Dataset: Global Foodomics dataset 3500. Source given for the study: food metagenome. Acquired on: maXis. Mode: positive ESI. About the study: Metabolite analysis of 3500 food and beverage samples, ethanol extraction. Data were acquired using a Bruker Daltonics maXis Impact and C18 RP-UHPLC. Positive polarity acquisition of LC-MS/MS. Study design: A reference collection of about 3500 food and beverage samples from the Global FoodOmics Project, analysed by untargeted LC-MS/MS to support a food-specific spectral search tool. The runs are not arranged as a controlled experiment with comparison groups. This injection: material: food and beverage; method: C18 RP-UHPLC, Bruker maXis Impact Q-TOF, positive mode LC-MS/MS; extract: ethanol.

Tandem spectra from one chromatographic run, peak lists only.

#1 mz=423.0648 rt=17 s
185.042/20.6
186.046/1.7
203.052/49.3
204.056/4.1
221.060/1.3
365.031/1.1
365.106/100.0
366.109/12.0
367.114/2.6

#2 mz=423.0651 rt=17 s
185.042/20.9
186.045/2.0
203.052/64.7
204.055/5.0
205.063/1.2
221.065/1.0
244.075/1.1
245.066/1.2
365.106/100.0
366.110/16.6
367.110/2.0

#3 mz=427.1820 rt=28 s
130.050/32.1
134.095/39.2
144.010/26.8
162.090/23.6
164.081/20.6
230.046/38.8
238.119/39.8
246.096/49.6
248.059/21.9
256.128/100.0
296.097/38.2
343.095/23.9
390.139/79.8
391.155/46.4
408.149/48.4
409.171/99.3
410.174/26.5
427.183/51.1

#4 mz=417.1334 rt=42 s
127.038/100.0
128.040/7.7
130.050/3.3
148.112/4.1
175.125/2.9
241.119/3.0
245.099/2.7
287.122/3.4
315.152/3.3
329.174/4.7
355.157/3.1
357.167/6.4
361.177/8.0
401.147/4.0
401.191/27.7
402.193/7.0
415.175/4.1
417.134/3.2

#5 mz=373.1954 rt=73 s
137.064/1.6
148.073/1.7
155.081/3.7
173.087/1.5
181.099/1.3
241.114/2.2
259.131/2.1
287.160/20.1
288.157/2.3
355.188/2.2
371.168/12.5
373.197/100.0

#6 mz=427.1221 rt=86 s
126.054/3.3
163.038/4.0
209.060/3.6
249.030/4.8
264.171/7.9
265.070/28.8
266.072/5.9
267.085/3.9
340.159/3.8
412.098/3.9
425.187/6.7
427.122/100.0

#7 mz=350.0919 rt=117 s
144.081/16.6
147.048/22.2
187.034/42.7
200.096/32.2
211.088/21.7
212.099/15.4
240.089/15.1
245.125/19.6
263.139/15.1
330.121/29.6
348.138/32.9
350.093/100.0

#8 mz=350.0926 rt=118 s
144.081/31.0
185.110/30.8
187.037/34.6
199.120/21.6
211.085/21.6
240.092/22.4
263.139/44.9
330.113/69.3
331.123/22.4
348.146/49.6
350.094/100.0

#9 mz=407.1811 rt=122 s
111.046/3.3
164.105/3.0
241.122/4.7
259.127/10.0
321.142/8.5
322.124/3.8
323.199/4.1
405.159/5.0
407.179/100.0

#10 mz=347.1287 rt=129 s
163.041/6.7
167.107/14.1
182.088/7.0
185.076/21.3
188.070/7.7
211.085/19.8
212.091/6.0
236.092/8.1
239.079/16.6
257.093/15.1
283.103/7.7
285.086/19.4
301.124/46.1
302.130/7.7
329.114/100.0
330.116/14.9
331.126/7.6
347.131/23.2

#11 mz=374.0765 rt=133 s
89.036/1.9
117.033/2.7
135.042/11.8
145.026/9.7
162.989/1.1
163.038/100.0
164.043/11.5
165.042/1.2
181.050/1.2
185.014/1.2
197.044/1.1
215.054/1.9
237.011/1.6
255.018/1.1
273.025/3.7
359.073/1.8
371.172/1.2
372.169/1.4

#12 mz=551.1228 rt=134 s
135.039/3.2
145.024/3.3
163.039/100.0
164.040/7.2
193.085/3.0
195.087/62.0
196.089/6.0
273.029/4.9
377.080/3.2
405.069/3.4
411.062/10.8
429.070/9.5
549.215/3.5
